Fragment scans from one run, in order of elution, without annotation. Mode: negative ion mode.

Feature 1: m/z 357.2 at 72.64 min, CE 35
{313.3, 4}|{323.3, 11}|{339.3, 100}|{341.3, 14}

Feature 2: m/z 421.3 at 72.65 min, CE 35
{155.0, 16}|{193.2, 26}|{213.0, 20}|{247.1, 19}|{255.2, 30}|
{270.4, 16}|{283.1, 39}|{312.8, 20}|{315.6, 24}|{323.1, 55}|
{325.4, 87}|{339.3, 90}|{357.5, 100}|{374.7, 49}|{375.4, 36}|
{377.2, 44}|{385.4, 35}|{386.3, 18}|{392.1, 16}|{392.9, 29}|
{394.4, 22}|{403.2, 76}

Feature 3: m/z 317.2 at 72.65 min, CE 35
{299.2, 100}

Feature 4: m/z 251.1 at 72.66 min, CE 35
{93.7, 11}|{97.0, 6}|{104.6, 13}|{161.0, 13}|{169.4, 10}|
{179.3, 6}|{179.9, 13}|{181.4, 7}|{192.8, 14}|{197.3, 22}|
{206.2, 11}|{207.2, 100}|{208.1, 12}|{209.3, 88}|{211.0, 8}|
{214.8, 19}|{221.0, 19}|{222.0, 66}|{223.0, 40}|{233.0, 64}|
{235.1, 38}|{251.1, 99}

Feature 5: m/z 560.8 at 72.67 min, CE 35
{219.9, 10}|{271.0, 8}|{303.1, 9}|{340.0, 17}|{366.2, 12}|
{402.0, 13}|{410.1, 10}|{425.2, 13}|{446.1, 18}|{460.6, 20}|
{463.2, 10}|{476.1, 13}|{492.4, 34}|{493.1, 10}|{497.5, 19}|
{514.2, 100}|{515.1, 55}|{516.4, 26}|{517.6, 8}|{523.4, 18}|
{524.4, 33}|{542.9, 26}

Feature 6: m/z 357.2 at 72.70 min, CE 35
{311.1, 7}|{321.2, 5}|{323.3, 11}|{339.2, 100}|{341.3, 12}

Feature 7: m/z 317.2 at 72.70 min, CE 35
{299.3, 100}|{301.4, 4}

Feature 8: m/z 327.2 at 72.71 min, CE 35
{249.2, 18}|{253.3, 11}|{283.4, 21}|{287.3, 57}|{309.3, 100}|
{311.1, 8}

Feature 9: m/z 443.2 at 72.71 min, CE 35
{147.0, 16}|{245.2, 19}|{253.3, 16}|{270.9, 9}|{273.0, 17}|
{277.2, 25}|{337.3, 17}|{341.1, 10}|{353.4, 100}|{355.1, 38}|
{370.3, 9}|{371.4, 11}|{381.2, 10}|{387.5, 40}|{397.1, 83}|
{399.4, 22}|{400.1, 11}|{406.9, 82}|{407.7, 20}|{411.2, 10}|
{414.6, 13}|{425.1, 57}

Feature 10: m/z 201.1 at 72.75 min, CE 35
{58.9, 100}|{106.8, 5}|{125.1, 4}|{129.9, 10}|{131.1, 15}|
{132.9, 11}|{139.1, 21}|{140.9, 9}|{144.9, 6}|{155.0, 29}|
{156.4, 10}|{157.1, 29}|{183.1, 32}|{185.2, 7}

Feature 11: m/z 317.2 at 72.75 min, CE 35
{299.2, 100}

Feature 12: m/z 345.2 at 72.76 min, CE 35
{146.9, 7}|{221.2, 4}|{241.4, 9}|{249.3, 5}|{263.2, 4}|
{272.1, 5}|{283.2, 8}|{301.0, 18}|{302.2, 6}|{309.4, 10}|
{327.3, 100}

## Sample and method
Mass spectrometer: LTQ-FT (Thermo Fisher Scientific)
Sample: a blank or control run
Data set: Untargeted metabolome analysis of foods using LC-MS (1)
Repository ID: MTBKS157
